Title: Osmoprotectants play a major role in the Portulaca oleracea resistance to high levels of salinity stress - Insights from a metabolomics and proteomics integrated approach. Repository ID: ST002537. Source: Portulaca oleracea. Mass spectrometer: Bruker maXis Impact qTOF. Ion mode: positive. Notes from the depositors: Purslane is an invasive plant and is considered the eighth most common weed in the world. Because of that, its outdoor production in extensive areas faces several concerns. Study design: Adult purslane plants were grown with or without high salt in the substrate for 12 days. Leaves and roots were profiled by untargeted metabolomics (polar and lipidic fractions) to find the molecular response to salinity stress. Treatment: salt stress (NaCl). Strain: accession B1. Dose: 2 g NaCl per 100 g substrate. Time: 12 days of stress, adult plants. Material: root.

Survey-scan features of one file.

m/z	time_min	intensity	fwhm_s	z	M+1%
959.9	0.07	3.0e3	3	1	75
307.3	0.08	1.4e5	1	1	1
291.3	0.08	1.0e5	3	1	4
295.3	0.08	7.0e4	2	1	6
333.3	0.08	2.2e4	1	-	-
305.3	0.08	1.6e4	1	-	-
447.3	0.08	1.5e4	2	1	8
301.2	0.08	1.1e4	2	1	28
548.5	0.08	1.0e4	2	1	41
377.4	0.08	9.5e3	1	1	31
694.1	0.08	7.6e3	3	1	39
419.3	0.08	7.3e3	2	1	21
405.4	0.08	7.2e3	1	-	-
345.3	0.08	7.2e3	1	-	-
475.4	0.08	6.6e3	1	-	-
376.4	0.08	6.4e3	1	1	37
403.4	0.08	6.2e3	1	-	-
1308.0	0.08	5.9e3	3	1	37
329.3	0.08	5.8e3	1	1	34
362.3	0.08	5.7e3	1	1	31
304.3	0.08	5.7e3	1	-	-
371.3	0.08	5.4e3	2	-	-
391.4	0.08	4.9e3	1	-	-
448.4	0.08	4.7e3	2	-	-
387.4	0.08	4.7e3	3	1	42
313.2	0.08	3.7e3	4	-	-
401.4	0.08	3.6e3	1	-	-
406.4	0.08	3.4e3	3	-	-
310.3	0.08	3.4e3	2	-	-
433.4	0.08	3.0e3	3	-	-
298.2	0.08	3.0e3	2	-	-
404.4	0.08	2.8e3	3	-	-
293.2	0.09	1.7e5	2	1	17
294.2	0.09	6.2e4	2	1	13
294.2	0.09	3.3e4	3	1	25
663.5	0.09	2.9e4	2	1	59
652.5	0.09	1.6e4	2	1	42
310.2	0.09	1.4e4	3	1	31
680.5	0.09	1.4e4	2	1	55
696.5	0.09	1.3e4	2	1	40
550.6	0.09	1.2e4	3	1	41
740.6	0.09	7.8e3	2	1	45
598.6	0.09	7.7e3	3	1	47
626.7	0.09	7.0e3	3	1	56
285.2	0.09	6.5e3	3	1	18
650.5	0.09	5.9e3	2	1	42
305.2	0.09	5.3e3	1	-	-
299.2	0.09	4.8e3	3	-	-
784.6	0.09	4.1e3	2	-	-
494.6	0.09	4.1e3	2	1	41
327.2	0.09	3.8e3	5	1	26
304.3	0.09	3.7e3	3	-	-
520.4	0.09	3.7e3	2	1	30
326.3	0.09	3.7e3	2	-	-
298.2	0.09	3.6e3	2	-	-
292.2	0.09	3.5e3	3	-	-
738.5	0.09	3.2e3	2	1	51
388.4	0.09	2.9e3	2	-	-
328.3	0.09	2.9e3	2	-	-
326.2	0.09	2.9e3	2	-	-
337.2	0.09	2.8e3	2	-	-
322.0	0.09	3.0e5	2	1	9
323.1	0.09	1.9e4	2	1	28
319.3	0.09	1.7e4	2	-	-
608.5	0.09	1.5e4	2	1	35
299.2	0.09	9.3e3	2	1	25
564.4	0.09	9.0e3	2	1	36
354.3	0.09	7.9e3	2	-	-
694.5	0.09	5.3e3	2	1	50
285.3	0.09	5.0e3	2	1	23
606.5	0.09	5.0e3	2	1	40
313.2	0.09	3.8e3	2	-	-
370.2	0.09	3.7e3	3	-	-
562.4	0.09	3.4e3	2	-	-
315.2	0.09	3.1e3	2	-	-
341.3	0.09	2.9e3	3	1	31
301.1	0.09	2.8e3	4	-	-
369.4	0.09	2.7e3	2	-	-
430.9	0.10	5.5e4	2	1	7
446.9	0.10	1.4e4	2	-	-
838.8	0.10	9.4e3	2	-	-
333.3	0.10	8.5e3	3	-	-
566.9	0.10	6.7e3	2	-	-
702.9	0.10	6.6e3	2	-	-
974.8	0.10	6.5e3	2	-	-
1558.0	0.10	4.2e3	4	1	40
1110.8	0.10	3.7e3	2	-	-
298.3	0.10	3.5e3	2	-	-
854.8	0.10	3.1e3	2	-	-
327.3	0.10	2.9e3	2	1	34
622.0	0.11	4.5e5	2	1	13
1222.0	0.11	2.5e5	1	-	-
1522.0	0.11	1.3e5	2	1	30
321.3	0.11	8.1e4	2	-	-
307.3	0.11	7.5e4	2	1	3
349.3	0.11	2.3e4	2	1	26
336.3	0.11	2.0e4	2	1	15
287.2	0.11	1.8e4	2	-	-
315.3	0.11	1.4e4	3	1	22
303.3	0.11	1.4e4	2	-	-
361.3	0.11	1.2e4	2	-	-
375.4	0.11	1.2e4	2	-	-
347.3	0.11	1.2e4	2	-	-
305.3	0.11	1.0e4	2	1	26
317.3	0.11	9.7e3	2	1	13
301.3	0.11	8.1e3	3	1	21
548.5	0.11	5.6e3	2	-	-
329.3	0.11	4.7e3	3	-	-
343.3	0.11	4.5e3	2	-	-
345.3	0.11	4.2e3	2	1	31
359.3	0.11	4.2e3	3	-	-
379.4	0.11	4.0e3	2	1	40
405.4	0.11	3.8e3	2	-	-
371.3	0.11	3.5e3	4	-	-
332.3	0.11	3.3e3	2	-	-
1222.0	0.12	3.0e5	4	1	20
295.3	0.12	5.4e4	2	1	22
924.0	0.12	1.2e4	2	-	-
1194.8	0.12	3.8e3	2	-	-
622.0	0.13	5.4e5	2	1	11
922.0	0.13	4.1e5	2	-	-
1222.0	0.13	2.8e5	2	1	22
660.0	0.14	2.8e3	4	-	-
960.0	0.14	5.2e3	3	1	22
1559.9	0.14	5.0e3	2	1	35
1259.9	0.14	3.9e3	3	1	34
922.0	0.20	2.4e4	9	-	-
295.3	0.24	3.7e3	4	-	-
1222.0	0.26	1.3e4	3	-	-
294.9	0.30	5.0e3	5	-	-
294.9	0.33	4.5e3	4	1	13
295.3	0.34	3.2e3	6	-	-
329.2	0.43	2.9e3	19	-	-
338.3	0.50	3.1e3	49	-	-
429.2	0.54	5.9e3	45	-	-
1222.0	0.62	1.6e4	2	1	26
1522.0	0.62	9.1e3	2	1	41
923.0	0.62	4.9e3	2	1	20
294.9	0.73	3.4e3	3	-	-
305.1	0.76	3.9e3	19	-	-
294.9	0.83	3.7e3	4	1	29
585.4	0.83	3.9e3	25	-	-
547.4	0.84	2.9e3	34	-	-
413.3	0.87	8.5e3	46	-	-
506.2	0.90	2.9e3	3	1	39
318.1	0.92	2.0e4	3	1	22
436.1	0.92	1.4e4	5	1	31
316.1	0.92	1.1e4	3	1	13
498.2	0.92	4.6e3	4	1	29
302.1	0.92	3.9e3	4	1	30
414.3	0.92	3.1e3	47	-	-
332.1	0.92	2.8e3	4	-	-
348.1	0.93	2.2e4	4	1	23
431.1	0.93	6.5e3	1	-	-
330.1	0.93	5.5e3	4	1	26
625.3	0.93	3.8e3	2	-	-
379.1	0.93	3.8e3	2	1	37
300.1	0.93	9.9e3	3	1	27
433.1	0.93	5.5e3	3	1	25
339.1	0.93	4.6e3	8	1	32
420.1	0.93	3.3e3	4	1	30
663.2	0.93	3.1e3	4	1	56
365.1	0.94	1.0e5	3	1	14
647.2	0.94	5.1e3	3	1	44
429.2	0.94	4.5e3	2	-	-
325.1	0.94	3.9e3	5	-	-
312.1	0.94	3.7e3	2	-	-
379.1	0.94	3.6e3	3	1	39
447.1	0.94	3.2e3	3	-	-
365.1	0.95	1.1e5	4	1	13
300.1	0.95	7.4e3	5	-	-
353.1	0.95	3.9e3	2	1	27
626.3	0.95	2.7e3	3	1	53
352.1	0.96	1.5e4	4	1	27
381.1	0.96	1.2e4	4	1	21
391.3	0.96	4.5e3	5	-	-
492.2	0.96	3.3e3	4	1	37
343.1	0.96	2.9e3	4	-	-
286.1	0.97	8.4e4	4	1	19
368.1	0.97	5.6e3	3	1	24
542.2	0.98	4.2e3	4	-	-
323.1	0.98	4.0e3	4	1	26
314.1	0.98	8.0e3	3	1	31
336.1	0.98	4.9e3	3	1	33
383.1	0.98	3.8e3	3	1	29
344.1	0.99	3.2e3	3	1	37
329.2	1.03	2.8e3	48	-	-
338.3	1.07	3.1e3	13	-	-
415.2	1.13	3.5e3	3	1	34
287.2	1.14	4.3e3	4	-	-
1222.0	1.15	7.9e3	2	-	-
1522.0	1.15	5.9e3	2	-	-
293.2	1.15	3.2e3	5	1	31
318.3	1.17	4.8e3	3	-	-
285.3	1.23	3.4e3	4	-	-
1522.0	1.23	3.0e3	2	-	-
471.8	1.24	6.0e3	2	-	-
294.9	1.26	3.0e3	2	1	34
294.9	1.30	3.7e3	11	-	-
286.1	1.33	1.5e4	2	-	-
